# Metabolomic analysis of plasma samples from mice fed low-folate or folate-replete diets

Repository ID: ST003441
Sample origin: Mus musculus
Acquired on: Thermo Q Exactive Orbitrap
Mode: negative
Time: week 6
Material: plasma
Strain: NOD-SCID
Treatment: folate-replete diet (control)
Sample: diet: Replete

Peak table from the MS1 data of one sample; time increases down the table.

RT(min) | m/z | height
8.34 | 96.009 | 5.1e4
8.34 | 740.016 | 4.9e4
8.34 | 175.025 | 4.0e4
8.34 | 307.036 | 3.6e4
8.36 | 338.052 | 1.5e5
8.36 | 359.049 | 1.1e5
8.36 | 514.191 | 8.4e4
8.36 | 249.782 | 6.7e4
8.36 | 887.720 | 6.1e4
8.36 | 251.780 | 5.7e4
8.36 | 139.026 | 4.6e4
8.36 | 201.052 | 4.4e4
8.36 | 247.784 | 4.2e4
8.36 | 506.081 | 4.1e4
8.36 | 400.092 | 3.9e4
8.38 | 167.852 | 3.2e5
8.38 | 78.919 | 2.9e5
8.38 | 182.032 | 2.0e5
8.38 | 124.015 | 1.7e5
8.38 | 171.848 | 1.5e5
8.38 | 887.923 | 1.4e5
8.38 | 378.110 | 9.9e4
8.38 | 159.030 | 7.1e4
8.38 | 806.926 | 7.1e4
8.38 | 413.143 | 6.9e4
8.38 | 379.014 | 6.7e4
8.38 | 329.125 | 5.8e4
8.38 | 331.054 | 5.7e4
8.38 | 258.783 | 5.1e4
8.38 | 444.961 | 4.7e4
8.38 | 299.025 | 4.3e4
8.38 | 886.217 | 3.8e4
8.38 | 207.051 | 3.3e4
8.40 | 347.048 | 2.2e5
8.40 | 211.002 | 1.7e5
8.40 | 413.072 | 1.4e5
8.40 | 267.748 | 1.3e5
8.40 | 807.109 | 1.1e5
8.40 | 269.746 | 9.4e4
8.40 | 265.750 | 8.3e4
8.40 | 369.030 | 7.9e4
8.40 | 345.069 | 6.9e4
8.40 | 165.006 | 6.0e4
8.40 | 363.023 | 5.0e4
8.40 | 347.085 | 4.6e4
8.40 | 204.977 | 4.4e4
8.40 | 379.030 | 4.2e4
8.40 | 271.744 | 3.7e4
8.40 | 369.121 | 3.4e4
8.42 | 224.763 | 3.0e5
8.42 | 163.025 | 2.2e5
8.42 | 220.767 | 1.7e5
8.42 | 807.201 | 1.6e5
8.42 | 179.019 | 1.3e5
8.42 | 103.004 | 1.1e5
8.42 | 986.915 | 1.0e5
8.42 | 332.126 | 7.8e4
8.42 | 352.656 | 7.4e4
8.42 | 333.070 | 7.0e4
8.42 | 191.057 | 5.2e4
8.42 | 307.708 | 4.7e4
8.42 | 354.655 | 4.6e4
8.42 | 310.706 | 4.5e4
8.42 | 183.016 | 3.8e4
8.43 | 223.799 | 2.6e5
8.43 | 221.801 | 2.1e5
8.43 | 127.898 | 2.0e5
8.43 | 97.004 | 1.9e5
8.43 | 334.992 | 1.8e5
8.43 | 238.008 | 1.6e5
8.43 | 225.796 | 1.5e5
8.43 | 368.126 | 1.5e5
8.43 | 325.041 | 1.4e5
8.43 | 324.099 | 1.1e5
8.43 | 149.046 | 1.0e5
8.43 | 966.466 | 7.8e4
8.43 | 226.761 | 7.6e4
8.43 | 394.959 | 7.5e4
8.43 | 888.421 | 7.4e4
8.43 | 227.794 | 4.9e4
8.43 | 987.245 | 4.8e4
8.43 | 333.996 | 4.6e4
8.43 | 104.072 | 4.3e4
8.43 | 284.983 | 4.1e4
8.45 | 316.982 | 3.6e5
8.45 | 246.948 | 3.2e5
8.45 | 337.064 | 1.7e5
8.45 | 315.057 | 1.1e5
8.45 | 182.811 | 1.1e5
8.45 | 739.849 | 8.9e4
8.45 | 308.707 | 8.0e4
8.45 | 807.382 | 7.9e4
8.45 | 306.707 | 6.5e4
8.45 | 262.996 | 6.1e4
8.45 | 304.708 | 5.0e4
8.45 | 268.930 | 4.8e4
8.45 | 157.012 | 4.4e4
8.45 | 248.060 | 3.5e4
8.47 | 278.057 | 3.9e5
8.47 | 125.900 | 3.9e5
